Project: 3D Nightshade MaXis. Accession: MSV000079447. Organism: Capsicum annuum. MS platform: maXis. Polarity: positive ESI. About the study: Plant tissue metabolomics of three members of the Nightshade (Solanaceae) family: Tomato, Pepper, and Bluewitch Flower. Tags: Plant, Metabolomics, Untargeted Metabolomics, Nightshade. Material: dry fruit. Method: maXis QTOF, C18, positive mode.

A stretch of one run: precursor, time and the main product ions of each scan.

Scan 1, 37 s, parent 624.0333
{622.0289, 100}
{540.0043, 16}
{477.9869, 6}
{558.0139, 5}
{475.9907, 4}
{624.0311, 3}

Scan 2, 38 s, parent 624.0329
{622.0292, 100}
{540.0044, 12}
{477.9870, 4}
{558.0147, 4}
{393.9678, 4}
{475.9933, 3}

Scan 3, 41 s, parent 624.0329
{622.0291, 100}
{540.0052, 15}
{477.9880, 5}
{558.0151, 4}
{475.9917, 4}

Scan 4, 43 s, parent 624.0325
{622.0288, 100}
{540.0054, 15}
{477.9897, 7}
{558.0156, 5}
{455.9850, 4}
{475.9948, 4}
{393.9686, 4}

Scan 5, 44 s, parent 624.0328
{622.0285, 100}
{540.0055, 13}
{477.9869, 6}
{558.0142, 5}
{393.9696, 4}
{475.9928, 3}

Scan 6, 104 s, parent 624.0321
{622.0284, 100}
{540.0058, 14}
{477.9870, 5}
{558.0156, 4}
{475.9924, 4}
{393.9712, 4}
{624.0320, 3}

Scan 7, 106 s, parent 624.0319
{622.0283, 100}
{540.0056, 14}
{558.0156, 6}
{477.9879, 5}
{393.9696, 4}
{455.9862, 4}
{475.9924, 3}

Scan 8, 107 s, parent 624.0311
{622.0287, 100}
{540.0051, 12}
{477.9881, 5}
{558.0157, 4}
{475.9912, 4}
{455.9843, 3}

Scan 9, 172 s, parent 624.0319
{622.0282, 100}
{540.0033, 15}
{477.9874, 5}
{558.0142, 5}
{475.9921, 4}
{455.9870, 3}
{393.9707, 3}

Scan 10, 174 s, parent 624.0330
{622.0289, 100}
{540.0067, 11}
{477.9884, 5}
{558.0146, 4}
{393.9719, 3}

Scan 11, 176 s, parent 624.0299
{622.0292, 100}
{540.0048, 14}
{477.9886, 6}
{558.0146, 5}
{393.9706, 5}
{415.9704, 4}
{455.9860, 4}
{475.9932, 4}
{541.0041, 3}
{413.9774, 3}

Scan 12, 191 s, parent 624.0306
{622.0284, 100}
{540.0053, 11}
{477.9895, 6}
{558.0143, 5}
{393.9692, 4}
{475.9919, 3}
{455.9879, 3}

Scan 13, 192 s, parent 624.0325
{622.0286, 100}
{540.0047, 12}
{477.9893, 5}
{558.0153, 5}
{393.9710, 3}
{624.0303, 3}
{475.9935, 3}
{331.9538, 3}

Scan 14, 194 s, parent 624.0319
{622.0286, 100}
{540.0054, 18}
{477.9880, 7}
{393.9705, 6}
{558.0151, 5}
{455.9851, 4}
{415.9719, 3}

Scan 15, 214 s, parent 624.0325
{622.0291, 100}
{540.0048, 15}
{477.9890, 7}
{558.0155, 5}
{393.9703, 4}
{455.9865, 3}

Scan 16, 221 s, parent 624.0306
{622.0282, 100}
{540.0049, 15}
{477.9892, 5}
{558.0155, 5}
{475.9935, 4}
{393.9684, 3}

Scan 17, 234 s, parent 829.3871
{250.1543, 100}
{251.1568, 15}
{310.1901, 15}
{338.1826, 11}
{120.0798, 9}
{829.3829, 8}
{312.2044, 7}
{474.1956, 7}
{222.1599, 6}
{311.1945, 6}

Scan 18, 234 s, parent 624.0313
{622.0287, 100}
{540.0036, 14}
{477.9886, 6}
{558.0142, 5}
{393.9687, 4}
{475.9920, 4}

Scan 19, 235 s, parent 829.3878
{250.1546, 100}
{251.1564, 16}
{310.1887, 16}
{338.1888, 13}
{363.0876, 11}
{829.3954, 9}
{137.0725, 7}
{293.1288, 7}
{146.0600, 6}
{282.1126, 6}

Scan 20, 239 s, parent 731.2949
{177.0539, 100}
{489.2501, 33}
{523.1090, 32}
{135.1172, 14}
{583.1301, 13}
{145.0284, 12}
{219.0174, 11}
{201.0046, 10}
{305.1043, 9}
{327.1983, 9}

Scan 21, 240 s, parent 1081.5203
{177.0541, 100}
{305.1017, 14}
{178.0568, 13}
{145.0272, 10}
{306.1041, 5}
{231.0630, 5}
{111.0454, 4}
{243.1003, 4}
{287.0899, 3}
{323.1122, 3}

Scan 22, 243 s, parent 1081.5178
{177.0546, 100}
{145.0271, 20}
{178.0575, 14}
{323.1104, 12}
{305.1014, 5}
{243.0979, 5}

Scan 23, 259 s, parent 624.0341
{622.0289, 100}
{540.0055, 14}
{558.0139, 5}
{477.9879, 4}
{475.9916, 3}
{393.9700, 3}

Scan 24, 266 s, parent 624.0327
{622.0291, 100}
{540.0043, 15}
{477.9886, 5}
{455.9859, 5}
{475.9926, 4}
{558.0159, 4}
{393.9690, 3}
{413.9753, 3}

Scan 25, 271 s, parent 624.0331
{622.0295, 100}
{540.0043, 13}
{477.9888, 6}
{558.0159, 4}
{475.9898, 3}
{393.9692, 3}

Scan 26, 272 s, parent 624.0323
{622.0298, 100}
{540.0053, 15}
{477.9883, 5}
{558.0150, 5}
{393.9685, 4}
{475.9938, 4}
{455.9865, 3}

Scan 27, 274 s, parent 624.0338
{622.0286, 100}
{540.0049, 14}
{558.0159, 5}
{477.9875, 5}
{393.9699, 5}
{475.9966, 4}
{331.9524, 4}

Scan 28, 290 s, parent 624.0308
{622.0280, 100}
{540.0052, 16}
{477.9876, 7}
{558.0161, 6}
{393.9701, 5}
{415.9725, 4}
{475.9926, 4}
{413.9753, 4}
{541.0051, 3}
{455.9853, 3}

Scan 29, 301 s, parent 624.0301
{622.0284, 100}
{540.0049, 12}
{558.0173, 4}
{477.9919, 4}
{475.9921, 3}
{393.9677, 3}

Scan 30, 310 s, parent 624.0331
{622.0291, 100}
{540.0049, 17}
{477.9872, 8}
{558.0164, 4}
{393.9683, 4}
{475.9914, 4}
{455.9868, 4}

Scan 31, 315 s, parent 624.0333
{622.0288, 100}
{540.0067, 13}
{477.9875, 7}
{393.9680, 5}
{558.0157, 5}
{413.9748, 4}
{455.9861, 3}
{475.9938, 3}
{331.9530, 3}

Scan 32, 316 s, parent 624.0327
{622.0292, 100}
{540.0049, 14}
{558.0150, 7}
{477.9896, 6}
{475.9933, 5}
{393.9691, 3}

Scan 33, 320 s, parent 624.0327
{622.0294, 100}
{540.0039, 15}
{477.9866, 6}
{393.9702, 4}
{558.0164, 4}
{415.9714, 3}

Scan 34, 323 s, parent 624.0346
{622.0285, 100}
{540.0053, 13}
{477.9882, 6}
{558.0172, 4}
{475.9910, 4}
{455.9847, 4}

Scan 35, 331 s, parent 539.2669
{537.3026, 100}
{353.1632, 7}
{317.1400, 7}
{146.9793, 5}

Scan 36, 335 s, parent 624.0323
{622.0299, 100}
{540.0056, 13}
{477.9900, 6}
{558.0176, 5}
{475.9938, 5}
{455.9858, 4}

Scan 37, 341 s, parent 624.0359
{622.0292, 100}
{540.0045, 15}
{477.9902, 6}
{558.0154, 5}
{475.9933, 3}
{393.9704, 3}

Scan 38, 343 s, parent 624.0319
{622.0291, 100}
{540.0061, 16}
{477.9866, 5}
{558.0176, 4}
{393.9691, 4}
{455.9842, 4}
{475.9914, 3}

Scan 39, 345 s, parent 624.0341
{622.0281, 100}
{540.0046, 13}
{393.9701, 5}
{477.9886, 5}
{558.0165, 4}
{475.9937, 3}
{541.0068, 3}
{455.9870, 3}

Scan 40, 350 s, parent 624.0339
{622.0287, 100}
{540.0045, 13}
{477.9877, 7}
{624.0338, 5}
{558.0132, 3}
{393.9728, 3}
{413.9758, 3}

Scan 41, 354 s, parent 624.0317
{622.0284, 100}
{540.0037, 13}
{477.9867, 5}
{455.9884, 4}
{558.0129, 3}
{393.9687, 3}
{475.9924, 3}

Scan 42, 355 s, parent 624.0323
{622.0280, 100}
{540.0050, 13}
{477.9868, 7}
{393.9682, 6}
{558.0156, 5}
{475.9901, 4}
{455.9848, 3}

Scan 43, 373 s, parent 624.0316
{622.0283, 100}
{540.0072, 14}
{477.9869, 7}
{475.9922, 5}
{558.0157, 5}
{393.9702, 4}
{624.0349, 4}

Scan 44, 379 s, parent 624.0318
{622.0291, 100}
{540.0045, 16}
{558.0172, 7}
{477.9863, 6}
{475.9908, 4}
{455.9872, 3}
{415.9755, 3}

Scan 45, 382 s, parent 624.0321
{622.0294, 100}
{540.0045, 16}
{477.9893, 6}
{558.0145, 4}
{475.9945, 4}
{455.9866, 4}
{393.9703, 3}
{331.9508, 3}

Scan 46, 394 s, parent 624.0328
{622.0292, 100}
{540.0057, 15}
{477.9884, 6}
{558.0168, 5}
{393.9688, 4}
{415.9705, 4}
{475.9932, 3}

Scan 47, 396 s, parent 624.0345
{622.0291, 100}
{540.0069, 12}
{558.0142, 6}
{477.9882, 5}
{393.9697, 4}
{475.9952, 4}
{624.0326, 4}

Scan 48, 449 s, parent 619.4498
{540.0054, 100}
{477.9902, 58}
{558.0168, 35}
{393.9708, 30}
{455.9873, 30}
{415.9730, 23}
{475.9914, 20}
{351.9598, 17}
{413.9750, 17}
{559.0201, 14}

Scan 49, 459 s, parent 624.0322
{622.0286, 100}
{540.0045, 14}
{477.9883, 6}
{558.0126, 6}
{475.9919, 4}
{455.9855, 4}
{393.9711, 3}

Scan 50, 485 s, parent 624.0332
{622.0292, 100}
{540.0046, 16}
{558.0145, 5}
{477.9885, 5}
{455.9851, 4}
{475.9923, 4}
{413.9734, 3}
{331.9536, 3}
{393.9708, 3}

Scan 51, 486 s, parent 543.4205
{543.4208, 100}
{482.3814, 9}
{370.2559, 9}
{183.0669, 6}
{258.1318, 5}
{156.0641, 4}
{185.0812, 4}

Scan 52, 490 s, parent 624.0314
{622.0284, 100}
{540.0036, 16}
{558.0168, 6}
{477.9903, 5}
{475.9927, 5}
{331.9544, 4}
{393.9699, 4}
{455.9849, 3}

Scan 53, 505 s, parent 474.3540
{474.3542, 100}
{362.2283, 15}
{471.3678, 5}
{197.0794, 5}
{363.2326, 4}
{252.1232, 3}
{472.3648, 3}
{250.1013, 3}

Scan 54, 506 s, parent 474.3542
{474.3548, 100}
{362.2291, 22}
{363.2336, 5}
{472.3354, 4}
{232.0969, 2}

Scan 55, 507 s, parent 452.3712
{413.2656, 100}
{414.2671, 22}
{210.1120, 18}
{301.1400, 17}
{164.1077, 12}
{136.1111, 9}
{150.0906, 7}
{182.1174, 6}
{171.0024, 5}
{211.1152, 4}

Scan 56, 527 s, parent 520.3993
{250.1434, 100}
{520.3981, 84}
{278.1370, 30}
{408.2738, 22}
{251.1462, 22}
{191.1058, 21}
{296.1480, 21}
{232.1329, 16}
{279.1415, 11}
{219.1020, 10}

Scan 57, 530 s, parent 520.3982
{250.1432, 100}
{520.3992, 47}
{278.1385, 22}
{296.1492, 18}
{251.1461, 17}
{191.1068, 16}
{408.2747, 15}
{232.1319, 12}
{190.1212, 10}
{209.1160, 9}

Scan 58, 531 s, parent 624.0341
{622.0286, 100}
{540.0052, 14}
{558.0142, 5}
{477.9886, 5}
{393.9698, 4}
{475.9915, 3}

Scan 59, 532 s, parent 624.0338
{622.0289, 100}
{540.0046, 14}
{558.0152, 5}
{477.9879, 4}
{475.9944, 3}
{455.9868, 3}

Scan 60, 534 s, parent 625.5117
{622.0283, 100}
{623.0323, 40}
{540.0092, 14}
{455.9862, 8}
{558.0164, 7}
{477.9873, 7}
{393.9669, 6}
{622.4581, 6}
{264.1219, 6}
{475.9938, 5}
